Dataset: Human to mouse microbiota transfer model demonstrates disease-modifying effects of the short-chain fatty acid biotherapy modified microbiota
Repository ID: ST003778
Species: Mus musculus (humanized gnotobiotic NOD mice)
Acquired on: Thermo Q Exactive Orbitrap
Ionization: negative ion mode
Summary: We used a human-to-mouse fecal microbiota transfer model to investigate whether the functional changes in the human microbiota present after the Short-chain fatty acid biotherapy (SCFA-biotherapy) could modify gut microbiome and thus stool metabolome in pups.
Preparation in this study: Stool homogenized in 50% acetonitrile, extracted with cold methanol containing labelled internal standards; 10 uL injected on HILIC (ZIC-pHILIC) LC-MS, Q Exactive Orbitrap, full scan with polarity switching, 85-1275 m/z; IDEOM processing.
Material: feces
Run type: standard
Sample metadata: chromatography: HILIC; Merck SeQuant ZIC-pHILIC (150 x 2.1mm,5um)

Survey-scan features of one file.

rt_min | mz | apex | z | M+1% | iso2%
18.49 | 397.834 | 4.3e4 | - | - | -
18.51 | 376.841 | 5.9e4 | - | - | -
18.51 | 427.811 | 4.1e4 | - | - | -
18.51 | 325.854 | 3.6e4 | - | - | -
18.51 | 477.783 | 3.2e4 | - | - | -
18.53 | 337.862 | 4.6e4 | - | - | -
18.53 | 470.813 | 4.4e4 | - | - | -
18.53 | 96.985 | 4.2e4 | - | - | -
18.53 | 552.757 | 4.0e4 | - | - | -
18.53 | 434.799 | 3.7e4 | - | - | -
18.53 | 394.828 | 3.4e4 | - | - | -
18.54 | 314.858 | 5.5e4 | - | - | -
18.54 | 405.822 | 4.6e4 | - | - | -
18.54 | 352.841 | 3.7e4 | - | - | -
18.54 | 455.794 | 3.4e4 | - | - | -
18.57 | 385.824 | 4.3e4 | - | - | -
18.57 | 413.805 | 3.8e4 | - | - | -
18.59 | 291.868 | 4.9e4 | - | - | -
18.59 | 308.864 | 4.1e4 | - | - | -
18.59 | 422.805 | 3.2e4 | - | - | -
18.61 | 96.955 | 5.8e4 | - | - | -
18.61 | 423.806 | 4.5e4 | - | - | -
18.61 | 309.861 | 3.6e4 | - | - | -
18.61 | 363.830 | 3.6e4 | - | - | -
18.61 | 433.803 | 3.3e4 | - | - | -
18.61 | 379.828 | 3.2e4 | - | - | -
18.61 | 353.835 | 3.2e4 | - | - | -
18.62 | 466.786 | 8.4e4 | - | - | -
18.64 | 376.797 | 4.8e4 | - | - | -
18.64 | 395.822 | 4.4e4 | - | - | -
18.64 | 414.803 | 3.9e4 | - | - | -
18.65 | 96.953 | 8.1e4 | - | - | -
18.65 | 154.913 | 3.4e4 | - | - | -
18.67 | 514.758 | 4.8e4 | - | - | -
18.67 | 160.930 | 4.0e4 | - | - | -
18.69 | 158.009 | 6.4e4 | - | - | -
18.69 | 458.773 | 3.9e4 | - | - | -
18.69 | 554.693 | 3.7e4 | - | - | -
18.70 | 174.908 | 1.0e5 | - | - | -
18.70 | 362.837 | 5.6e4 | - | - | -
18.70 | 202.925 | 5.2e4 | - | - | -
18.70 | 136.940 | 4.7e4 | - | - | -
18.70 | 218.889 | 4.4e4 | - | - | -
18.70 | 680.653 | 4.2e4 | - | - | -
18.70 | 576.716 | 3.8e4 | - | - | -
18.70 | 445.774 | 3.7e4 | - | - | -
18.70 | 332.840 | 3.6e4 | - | - | -
18.70 | 520.740 | 3.5e4 | - | - | -
18.70 | 261.874 | 3.5e4 | - | - | -
18.70 | 242.890 | 3.2e4 | - | - | -
18.72 | 232.874 | 1.2e5 | - | - | -
18.72 | 522.752 | 8.3e4 | - | - | -
18.72 | 450.792 | 5.6e4 | - | - | -
18.72 | 426.799 | 4.6e4 | - | - | -
18.72 | 239.881 | 4.0e4 | - | - | -
18.72 | 638.686 | 4.0e4 | - | - | -
18.72 | 451.788 | 3.4e4 | - | - | -
18.72 | 147.030 | 3.3e4 | - | - | -
18.72 | 644.675 | 3.2e4 | - | - | -
18.72 | 370.826 | 3.2e4 | - | - | -
18.72 | 674.637 | 3.2e4 | - | - | -
18.73 | 400.814 | 1.1e5 | - | - | -
18.73 | 494.757 | 9.4e4 | - | - | -
18.73 | 325.822 | 5.5e4 | - | - | -
18.73 | 310.848 | 4.3e4 | - | - | -
18.73 | 416.788 | 4.2e4 | - | - | -
18.73 | 307.839 | 4.2e4 | - | - | -
18.73 | 576.758 | 4.0e4 | - | - | -
18.73 | 339.828 | 3.6e4 | - | - | -
18.73 | 554.735 | 3.5e4 | - | - | -
18.73 | 593.719 | 3.4e4 | - | - | -
18.73 | 378.841 | 3.4e4 | - | - | -
18.73 | 407.784 | 3.3e4 | - | - | -
18.75 | 500.772 | 1.1e5 | - | - | -
18.75 | 120.938 | 9.9e4 | - | - | -
18.75 | 382.814 | 7.7e4 | - | - | -
18.75 | 328.829 | 6.7e4 | - | - | -
18.75 | 274.880 | 5.8e4 | - | - | -
18.75 | 560.711 | 4.7e4 | - | - | -
18.75 | 262.869 | 4.6e4 | - | - | -
18.75 | 388.808 | 4.5e4 | - | - | -
18.75 | 598.740 | 4.3e4 | - | - | -
18.75 | 519.748 | 4.2e4 | - | - | -
18.75 | 412.762 | 4.1e4 | - | - | -
18.75 | 241.894 | 3.8e4 | - | - | -
18.75 | 347.837 | 3.6e4 | - | - | -
18.75 | 527.732 | 3.5e4 | - | - | -
18.75 | 318.835 | 3.2e4 | - | - | -
18.77 | 374.805 | 1.6e5 | - | - | -
18.77 | 136.953 | 1.6e5 | - | - | -
18.77 | 402.804 | 1.6e5 | - | - | -
18.77 | 134.916 | 1.5e5 | - | - | -
18.77 | 456.809 | 1.4e5 | - | - | -
18.77 | 276.847 | 1.1e5 | - | - | -
18.77 | 96.949 | 8.7e4 | - | - | -
18.77 | 149.009 | 6.3e4 | - | - | -
18.77 | 636.689 | 5.7e4 | - | - | -
18.77 | 334.840 | 5.6e4 | - | - | -
18.77 | 268.862 | 5.1e4 | - | - | -
18.77 | 505.751 | 4.8e4 | - | - | -
18.77 | 394.808 | 4.6e4 | - | - | -
18.77 | 387.814 | 4.4e4 | - | - | -
18.77 | 176.933 | 4.4e4 | - | - | -
18.77 | 192.948 | 4.2e4 | - | - | -
18.77 | 232.884 | 4.0e4 | - | - | -
18.77 | 316.851 | 3.8e4 | - | - | -
18.77 | 622.711 | 3.6e4 | - | - | -
18.77 | 497.766 | 3.5e4 | - | - | -
18.77 | 532.708 | 3.5e4 | - | - | -
18.77 | 566.721 | 3.3e4 | - | - | -
18.78 | 478.790 | 1.3e5 | - | - | -
18.78 | 516.738 | 1.1e5 | - | - | -
18.78 | 97.959 | 8.5e4 | - | - | -
18.78 | 330.842 | 8.5e4 | - | - | -
18.78 | 218.905 | 8.5e4 | - | - | -
18.78 | 544.736 | 8.3e4 | - | - | -
18.78 | 314.877 | 8.3e4 | - | - | -
18.78 | 472.772 | 7.3e4 | - | - | -
18.78 | 196.924 | 7.0e4 | - | - | -
18.78 | 98.964 | 6.9e4 | - | - | -
18.78 | 418.778 | 6.8e4 | - | - | -
18.78 | 331.840 | 5.6e4 | - | - | -
18.78 | 277.861 | 4.6e4 | - | - | -
18.78 | 289.855 | 4.3e4 | - | - | -
18.78 | 385.799 | 4.1e4 | - | - | -
18.78 | 642.699 | 3.7e4 | - | - | -
18.78 | 598.697 | 3.5e4 | - | - | -
18.78 | 327.838 | 3.4e4 | - | - | -
18.78 | 549.296 | 3.4e4 | - | - | -
18.78 | 728.650 | 3.2e4 | - | - | -
18.80 | 538.719 | 1.2e5 | - | - | -
18.80 | 352.822 | 1.1e5 | - | - | -
18.80 | 191.020 | 8.6e4 | - | - | -
18.80 | 658.669 | 7.0e4 | - | - | -
18.80 | 436.779 | 5.6e4 | - | - | -
18.80 | 437.791 | 5.6e4 | - | - | -
18.80 | 459.773 | 5.0e4 | - | - | -
18.80 | 296.847 | 4.7e4 | - | - | -
18.80 | 377.815 | 4.5e4 | - | - | -
18.80 | 309.853 | 4.0e4 | - | - | -
18.80 | 395.798 | 3.6e4 | - | - | -
18.80 | 236.873 | 3.6e4 | - | - | -
18.80 | 592.726 | 3.6e4 | - | - | -
18.80 | 434.783 | 3.3e4 | - | - | -
18.80 | 348.826 | 3.2e4 | - | - | -
18.81 | 300.866 | 1.6e5 | - | - | -
18.81 | 88.988 | 8.7e4 | - | - | -
18.81 | 502.754 | 4.4e4 | - | - | -
18.81 | 319.858 | 4.3e4 | - | - | -
18.81 | 316.839 | 4.3e4 | - | - | -
18.81 | 359.833 | 3.8e4 | - | - | -
18.81 | 256.870 | 3.6e4 | - | - | -
18.81 | 509.752 | 3.6e4 | - | - | -
18.81 | 449.777 | 3.5e4 | - | - | -
18.81 | 565.725 | 3.4e4 | - | - | -
18.83 | 366.838 | 1.3e5 | - | - | -
18.83 | 448.782 | 5.8e4 | - | - | -
18.83 | 226.886 | 5.1e4 | - | - | -
18.83 | 530.734 | 5.1e4 | - | - | -
18.83 | 614.709 | 4.6e4 | - | - | -
18.83 | 460.769 | 4.1e4 | - | - | -
18.83 | 399.798 | 3.8e4 | - | - | -
18.83 | 199.025 | 3.6e4 | - | - | -
18.83 | 541.730 | 3.5e4 | - | - | -
18.83 | 708.650 | 3.4e4 | - | - | -
18.83 | 369.832 | 3.3e4 | - | - | -
18.85 | 257.865 | 7.8e4 | - | - | -
18.85 | 274.856 | 5.7e4 | - | - | -
18.85 | 620.721 | 3.9e4 | - | - | -
18.85 | 343.837 | 3.5e4 | - | - | -
18.85 | 422.804 | 3.5e4 | - | - | -
18.85 | 390.823 | 3.4e4 | - | - | -
18.86 | 96.954 | 6.6e4 | - | - | -
18.86 | 442.796 | 4.1e4 | - | - | -
18.86 | 480.784 | 3.8e4 | - | - | -
18.86 | 312.862 | 3.6e4 | - | - | -
18.88 | 360.819 | 1.3e5 | - | - | -
18.88 | 306.854 | 4.9e4 | - | - | -
18.88 | 342.838 | 4.7e4 | - | - | -
18.88 | 482.758 | 4.5e4 | - | - | -
18.88 | 259.878 | 4.2e4 | - | - | -
18.88 | 412.811 | 3.5e4 | - | - | -
18.88 | 441.791 | 3.5e4 | - | - | -
18.88 | 440.797 | 3.2e4 | - | - | -
18.89 | 316.851 | 3.3e4 | - | - | -
18.91 | 271.872 | 7.3e4 | - | - | -
18.92 | 406.832 | 6.7e4 | - | - | -
18.92 | 345.847 | 4.8e4 | - | - | -
18.92 | 384.808 | 3.2e4 | - | - | -
18.94 | 524.744 | 3.2e4 | - | - | -
18.96 | 98.967 | 2.0e5 | - | - | -
18.97 | 240.880 | 9.3e4 | - | - | -
18.97 | 423.805 | 4.1e4 | - | - | -
18.97 | 477.783 | 3.4e4 | - | - | -
18.99 | 465.793 | 3.3e4 | - | - | -
19.01 | 415.819 | 4.3e4 | - | - | -
19.01 | 434.799 | 3.8e4 | - | - | -
19.02 | 166.015 | 8.8e4 | - | - | -
19.05 | 488.777 | 4.5e4 | - | - | -
19.05 | 321.845 | 3.3e4 | - | - | -
19.07 | 413.805 | 3.6e4 | - | - | -
19.10 | 464.802 | 3.3e4 | - | - | -
19.12 | 373.830 | 3.9e4 | - | - | -
19.13 | 327.862 | 8.2e4 | - | - | -
19.13 | 223.910 | 4.7e4 | - | - | -
19.13 | 341.846 | 4.6e4 | - | - | -
19.13 | 311.871 | 3.5e4 | - | - | -
19.15 | 487.783 | 3.8e4 | - | - | -
19.15 | 399.828 | 3.7e4 | - | - | -
19.15 | 396.819 | 3.3e4 | - | - | -
19.16 | 347.859 | 4.4e4 | - | - | -
19.18 | 146.966 | 1.8e5 | - | - | -
19.20 | 398.832 | 6.0e4 | - | - | -
19.20 | 483.802 | 4.7e4 | - | - | -
19.20 | 353.835 | 3.7e4 | - | - | -
19.20 | 325.853 | 3.2e4 | - | - | -
19.21 | 426.813 | 4.0e4 | - | - | -
19.21 | 578.766 | 3.2e4 | - | - | -
19.26 | 134.973 | 3.6e4 | - | - | -
19.26 | 476.786 | 3.5e4 | - | - | -
19.28 | 402.811 | 3.9e4 | - | - | -
19.28 | 157.087 | 3.3e4 | - | - | -
19.31 | 374.828 | 3.2e4 | - | - | -
19.31 | 263.888 | 3.2e4 | - | - | -
19.34 | 489.303 | 1.2e5 | 1 | 31 | -
19.34 | 500.784 | 4.1e4 | - | - | -
19.34 | 713.473 | 3.8e4 | - | - | -
19.34 | 435.840 | 3.6e4 | - | - | -
19.34 | 437.810 | 3.6e4 | - | - | -
19.36 | 583.748 | 3.3e4 | - | - | -
19.37 | 167.932 | 4.0e4 | - | - | -
19.39 | 296.872 | 3.5e4 | - | - | -
19.40 | 397.859 | 4.7e4 | - | - | -
19.40 | 101.981 | 4.3e4 | - | - | -
19.42 | 98.967 | 1.9e5 | - | - | -
19.42 | 415.844 | 4.5e4 | - | - | -
19.42 | 533.773 | 3.5e4 | - | - | -
19.44 | 479.796 | 4.1e4 | - | - | -
19.44 | 467.785 | 3.2e4 | - | - | -
19.45 | 313.861 | 3.9e4 | - | - | -
19.47 | 384.827 | 4.4e4 | - | - | -
19.47 | 325.854 | 3.9e4 | - | - | -
19.47 | 493.800 | 3.5e4 | - | - | -
19.47 | 396.821 | 3.4e4 | - | - | -
19.48 | 361.845 | 3.7e4 | - | - | -
19.48 | 490.792 | 3.4e4 | - | - | -
19.48 | 580.738 | 3.3e4 | - | - | -
19.50 | 299.882 | 6.0e4 | - | - | -
19.50 | 406.819 | 4.3e4 | - | - | -
19.50 | 484.801 | 3.6e4 | - | - | -
19.50 | 565.762 | 3.5e4 | - | - | -
19.52 | 329.875 | 8.9e4 | - | - | -
19.52 | 270.876 | 5.2e4 | - | - | -
19.52 | 448.804 | 4.2e4 | - | - | -
19.52 | 281.872 | 4.0e4 | - | - | -
19.52 | 96.962 | 3.6e4 | - | - | -
19.53 | 169.034 | 9.7e4 | - | - | -
19.53 | 572.753 | 4.7e4 | - | - | -
19.53 | 341.848 | 4.1e4 | - | - | -
19.53 | 118.966 | 4.0e4 | - | - | -
19.53 | 431.819 | 3.8e4 | - | - | -
19.53 | 417.812 | 3.7e4 | - | - | -
19.53 | 586.751 | 3.6e4 | - | - | -
19.53 | 307.869 | 3.4e4 | - | - | -
19.53 | 543.774 | 3.2e4 | - | - | -
19.55 | 382.857 | 7.9e4 | - | - | -
19.55 | 386.838 | 5.9e4 | - | - | -
19.55 | 169.044 | 5.3e4 | - | - | -
19.55 | 385.824 | 5.1e4 | - | - | -
19.55 | 338.835 | 3.8e4 | - | - | -
19.55 | 615.734 | 3.4e4 | - | - | -
19.55 | 642.749 | 3.2e4 | - | - | -
19.56 | 414.848 | 7.6e4 | - | - | -
19.56 | 94.983 | 4.5e4 | - | - | -
19.56 | 374.827 | 4.4e4 | - | - | -
19.56 | 433.829 | 4.0e4 | - | - | -
19.58 | 168.987 | 1.3e5 | - | - | -
19.58 | 309.879 | 1.2e5 | - | - | -
19.58 | 440.860 | 5.0e4 | - | - | -
19.58 | 482.805 | 4.6e4 | - | - | -
19.58 | 422.836 | 3.6e4 | - | - | -
19.58 | 478.833 | 3.3e4 | - | - | -
19.58 | 356.904 | 3.2e4 | - | - | -
19.59 | 280.873 | 7.4e4 | - | - | -
19.59 | 373.831 | 5.5e4 | - | - | -
19.59 | 394.825 | 4.5e4 | - | - | -
19.59 | 419.828 | 4.2e4 | - | - | -
19.59 | 594.742 | 4.1e4 | - | - | -
19.59 | 154.088 | 3.9e4 | - | - | -
19.59 | 282.897 | 3.3e4 | - | - | -
19.61 | 330.871 | 1.8e5 | - | - | -
19.61 | 410.825 | 1.4e5 | - | - | -
19.61 | 312.915 | 1.3e5 | - | - | -
19.61 | 416.842 | 8.2e4 | - | - | -
19.61 | 488.778 | 6.9e4 | - | - | -
19.61 | 498.779 | 5.1e4 | - | - | -
19.61 | 445.798 | 4.9e4 | - | - | -
19.61 | 564.764 | 4.1e4 | - | - | -
19.61 | 357.842 | 4.0e4 | - | - | -
19.61 | 485.812 | 4.0e4 | - | - | -
19.63 | 168.994 | 1.6e5 | - | - | -
19.63 | 244.905 | 1.4e5 | - | - | -
19.63 | 379.849 | 1.3e5 | - | - | -
19.63 | 370.865 | 1.2e5 | - | - | -
19.63 | 464.821 | 4.8e4 | - | - | -
19.63 | 449.801 | 4.3e4 | - | - | -
19.63 | 105.936 | 4.3e4 | - | - | -
19.63 | 573.754 | 3.6e4 | - | - | -
19.63 | 227.916 | 3.5e4 | - | - | -
19.63 | 161.046 | 3.4e4 | - | - | -
19.63 | 118.951 | 3.3e4 | - | - | -
19.64 | 430.818 | 1.9e5 | - | - | -
19.64 | 364.846 | 1.8e5 | - | - | -
19.64 | 169.039 | 1.8e5 | - | - | -
19.64 | 250.938 | 1.7e5 | - | - | -
19.64 | 246.930 | 5.0e4 | - | - | -
19.64 | 296.872 | 4.7e4 | - | - | -
19.64 | 372.863 | 4.4e4 | - | - | -
19.64 | 142.051 | 3.4e4 | - | - | -
19.64 | 224.917 | 3.4e4 | - | - | -
19.64 | 464.796 | 3.3e4 | - | - | -
19.64 | 178.815 | 3.2e4 | - | - | -
19.64 | 342.842 | 3.2e4 | - | - | -
19.66 | 359.853 | 1.7e5 | - | - | -
19.66 | 248.940 | 1.5e5 | - | - | -
19.66 | 220.902 | 1.0e5 | - | - | -
19.66 | 462.808 | 7.7e4 | - | - | -
19.66 | 395.822 | 4.8e4 | - | - | -
19.66 | 343.860 | 4.6e4 | - | - | -
19.66 | 502.784 | 3.8e4 | - | - | -
19.66 | 156.936 | 3.6e4 | - | - | -
19.67 | 380.846 | 6.7e4 | - | - | -
19.67 | 252.976 | 6.2e4 | - | - | -
19.67 | 122.025 | 4.5e4 | - | - | -
19.67 | 290.030 | 4.4e4 | - | - | -
19.67 | 568.773 | 3.9e4 | - | - | -
19.67 | 497.806 | 3.3e4 | - | - | -
19.69 | 450.816 | 1.4e5 | - | - | -
19.69 | 436.835 | 1.3e5 | - | - | -
19.69 | 298.874 | 9.4e4 | - | - | -
19.69 | 168.007 | 7.6e4 | - | - | -
19.69 | 355.030 | 6.8e4 | - | - | -
19.69 | 268.924 | 6.2e4 | - | - | -
19.69 | 340.828 | 6.1e4 | - | - | -
19.69 | 469.799 | 4.7e4 | - | - | -
19.69 | 435.841 | 4.7e4 | - | - | -
19.69 | 443.828 | 4.0e4 | - | - | -
19.69 | 614.736 | 3.9e4 | - | - | -
19.69 | 156.950 | 3.2e4 | - | - | -
19.70 | 432.832 | 7.6e4 | - | - | -
19.70 | 126.028 | 7.0e4 | - | - | -
19.70 | 472.806 | 6.6e4 | - | - | -
19.70 | 320.850 | 5.4e4 | - | - | -
19.70 | 486.784 | 5.1e4 | - | - | -
19.70 | 180.926 | 4.3e4 | - | - | -
19.72 | 306.870 | 1.7e5 | - | - | -
19.72 | 206.988 | 1.4e5 | - | - | -
19.72 | 310.878 | 1.4e5 | - | - | -
19.72 | 367.839 | 8.4e4 | - | - | -
19.72 | 536.782 | 7.4e4 | - | - | -
19.72 | 337.862 | 6.6e4 | - | - | -
19.72 | 473.804 | 5.2e4 | - | - | -
19.72 | 397.859 | 4.6e4 | - | - | -
19.72 | 542.799 | 4.4e4 | - | - | -
19.72 | 516.330 | 3.5e4 | - | - | -
19.72 | 96.988 | 3.3e4 | - | - | -
19.72 | 583.747 | 3.1e4 | - | - | -
19.74 | 400.868 | 1.7e5 | - | - | -
19.74 | 169.043 | 9.4e4 | - | - | -
19.74 | 311.892 | 8.5e4 | - | - | -
19.74 | 317.866 | 6.6e4 | - | - | -
19.74 | 465.816 | 6.4e4 | - | - | -
19.74 | 552.757 | 5.5e4 | - | - | -
19.74 | 556.780 | 4.9e4 | - | - | -
19.74 | 182.923 | 4.8e4 | - | - | -
19.74 | 515.790 | 4.7e4 | - | - | -
19.74 | 343.838 | 4.7e4 | - | - | -
19.74 | 597.387 | 3.9e4 | - | - | -
19.74 | 118.946 | 3.2e4 | - | - | -
19.75 | 204.913 | 1.9e5 | - | - | -
19.75 | 344.853 | 1.9e5 | - | - | -
19.75 | 434.843 | 1.8e5 | - | - | -
19.75 | 141.019 | 1.7e5 | - | - | -
19.75 | 387.836 | 9.6e4 | - | - | -
19.75 | 124.012 | 5.9e4 | - | - | -
19.75 | 423.830 | 5.7e4 | - | - | -
19.75 | 95.014 | 4.3e4 | - | - | -
19.75 | 407.815 | 3.9e4 | - | - | -
19.75 | 573.748 | 3.8e4 | - | - | -
19.75 | 172.022 | 3.7e4 | - | - | -
19.75 | 168.960 | 3.1e4 | - | - | -
19.77 | 124.016 | 8.4e4 | - | - | -
19.77 | 368.871 | 7.7e4 | - | - | -
19.77 | 470.811 | 6.0e4 | - | - | -
19.77 | 422.833 | 5.6e4 | - | - | -
19.77 | 500.782 | 4.6e4 | - | - | -
19.77 | 119.050 | 4.4e4 | - | - | -
19.77 | 341.848 | 3.8e4 | - | - | -
19.77 | 133.019 | 3.4e4 | - | - | -
19.78 | 452.810 | 1.1e5 | - | - | -
